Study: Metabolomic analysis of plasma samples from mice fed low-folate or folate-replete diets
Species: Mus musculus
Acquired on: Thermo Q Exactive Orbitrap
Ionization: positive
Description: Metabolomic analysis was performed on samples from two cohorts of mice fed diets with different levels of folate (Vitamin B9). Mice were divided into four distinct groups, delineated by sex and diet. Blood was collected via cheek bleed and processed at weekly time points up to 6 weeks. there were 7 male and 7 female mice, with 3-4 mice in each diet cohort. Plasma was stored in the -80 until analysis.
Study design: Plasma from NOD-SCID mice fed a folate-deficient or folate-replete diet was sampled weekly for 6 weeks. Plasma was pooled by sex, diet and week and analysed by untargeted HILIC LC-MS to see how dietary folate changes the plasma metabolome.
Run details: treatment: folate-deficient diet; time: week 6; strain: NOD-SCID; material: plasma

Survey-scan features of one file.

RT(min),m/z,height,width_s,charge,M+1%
6.12,187.108,6.6e4,12,-,-
6.13,392.287,5.6e5,537,-,-
6.13,212.176,2.8e5,12,-,-
6.13,132.097,2.4e5,13,-,-
6.13,133.099,1.7e5,12,-,-
6.13,132.142,1.5e5,9,-,-
6.13,521.330,1.3e5,14,-,-
6.13,270.085,1.2e5,12,-,-
6.13,87.398,1.1e5,20,-,-
6.13,183.083,1.1e5,13,-,-
6.13,395.043,1.0e5,5,-,-
6.13,257.165,1.0e5,7,-,-
6.13,138.054,9.6e4,24,-,-
6.13,118.072,9.2e4,8,-,-
6.13,785.649,8.8e4,25,-,-
6.13,387.153,8.7e4,12,-,-
6.13,167.034,8.7e4,23,-,-
6.13,116.115,7.9e4,11,-,-
6.13,107.070,7.2e4,20,-,-
6.15,747.270,4.3e5,15,1,43
6.15,138.116,3.6e5,18,-,-
6.15,212.081,2.3e5,33,-,-
6.15,156.077,2.3e5,24,-,-
6.15,134.106,2.2e5,14,-,-
6.15,813.682,2.0e5,53,-,-
6.15,119.035,2.0e5,15,-,-
6.15,400.182,1.9e5,9,-,-
6.15,873.783,1.8e5,13,-,-
6.15,189.149,1.5e5,32,-,-
6.15,772.583,1.4e5,62,-,-
6.15,837.614,8.8e4,14,-,-
6.15,815.632,8.8e4,34,-,-
6.17,332.096,5.5e5,19,-,-
6.17,118.092,5.3e5,11,-,-
6.17,118.120,4.0e5,8,-,-
6.17,118.093,3.3e5,8,-,-
6.17,834.760,2.9e5,33,-,-
6.17,537.169,2.1e5,13,-,-
6.17,158.118,1.8e5,84,-,-
6.17,372.036,1.3e5,12,-,-
